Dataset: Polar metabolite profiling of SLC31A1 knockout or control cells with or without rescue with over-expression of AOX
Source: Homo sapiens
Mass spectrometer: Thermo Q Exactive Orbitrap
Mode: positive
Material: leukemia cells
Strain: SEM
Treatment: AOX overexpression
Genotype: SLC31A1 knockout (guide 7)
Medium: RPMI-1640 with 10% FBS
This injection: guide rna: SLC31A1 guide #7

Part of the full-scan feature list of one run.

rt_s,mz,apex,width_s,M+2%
52,182.190,1.0e5,64,-
88,767.559,1.2e5,6,-
88,884.537,9.4e4,8,-
89,909.541,1.8e5,9,-
89,577.517,1.6e5,12,-
89,885.542,1.5e5,14,-
89,339.288,1.1e5,11,-
89,943.412,9.0e4,6,-
89,385.272,7.3e4,8,-
89,834.523,5.1e4,6,-
91,887.558,4.3e5,9,27
91,840.565,4.3e5,10,27
91,812.539,3.8e5,10,-
91,814.555,3.1e5,9,-
91,625.515,2.1e5,9,-
91,869.366,1.9e5,7,-
91,605.549,1.8e5,10,-
91,886.395,1.5e5,6,-
91,100.509,1.3e5,6,-
91,930.604,1.3e5,9,-
91,87.839,9.4e4,7,-
91,864.566,8.1e4,10,-
91,863.555,7.9e4,6,-
91,929.590,7.7e4,6,-
91,928.587,7.1e4,8,-
92,776.548,3.9e5,9,-
92,918.367,3.6e5,7,-
92,885.361,2.9e5,7,-
92,691.307,2.9e5,6,-
92,880.583,2.7e5,12,-
92,446.991,1.8e5,7,-
92,536.504,1.7e5,7,-
92,610.179,1.7e5,13,-
92,901.339,1.7e5,6,-
92,672.269,1.6e5,7,-
92,721.502,1.6e5,12,-
92,932.618,1.5e5,9,-
92,738.539,1.5e5,21,-
92,774.534,1.4e5,7,-
92,603.533,1.3e5,9,-
92,876.553,1.3e5,10,-
92,658.288,1.2e5,9,-
92,313.273,6.1e4,7,-
94,854.561,4.0e5,9,-
94,716.517,3.0e5,18,-
94,190.050,2.7e5,13,-
94,882.596,2.6e5,12,-
94,466.174,2.4e5,9,-
94,87.623,2.4e5,9,-
94,822.594,2.4e5,15,-
94,520.508,2.4e5,9,-
94,722.506,2.4e5,9,-
94,90.177,2.2e5,7,-
94,676.296,1.9e5,7,-
94,611.180,1.9e5,9,-
94,85.394,1.7e5,15,-
94,338.341,1.6e5,13,-
94,870.988,1.5e5,6,-
94,820.579,1.5e5,10,-
94,692.289,1.4e5,7,-
94,87.062,1.4e5,6,-
94,878.563,1.4e5,10,-
94,690.500,1.2e5,18,-
94,336.325,1.1e5,19,-
94,886.621,1.1e5,9,-
94,179.126,1.0e5,77,-
94,688.260,9.5e4,9,-
94,85.170,9.5e4,7,-
94,732.336,9.4e4,7,-
94,80.502,8.9e4,9,-
94,83.617,8.8e4,33,-
94,449.147,8.2e4,7,-
94,85.505,7.8e4,10,-
94,810.521,5.6e4,11,-
95,830.565,4.0e5,12,-
95,818.600,3.7e5,15,-
95,742.533,3.6e5,12,-
95,804.547,3.3e5,13,-
95,780.582,2.8e5,48,-
95,758.214,2.5e5,10,58
95,864.635,2.2e5,19,-
95,105.033,2.1e5,6,-
95,92.732,1.7e5,7,-
95,433.330,1.5e5,16,-
95,470.067,1.5e5,12,-
95,392.253,1.5e5,9,-
95,92.508,1.4e5,7,-
95,84.731,1.4e5,10,-
95,695.352,1.2e5,10,-
95,89.618,1.2e5,7,-
95,85.397,9.3e4,6,-
95,81.617,7.4e4,15,-
95,354.284,6.9e4,9,-
97,798.592,4.3e5,21,-
97,754.529,4.3e5,10,-
97,690.536,3.9e5,15,-
97,86.951,3.5e5,13,-
97,840.635,3.4e5,33,-
97,742.570,3.3e5,16,-
97,87.175,3.2e5,13,-
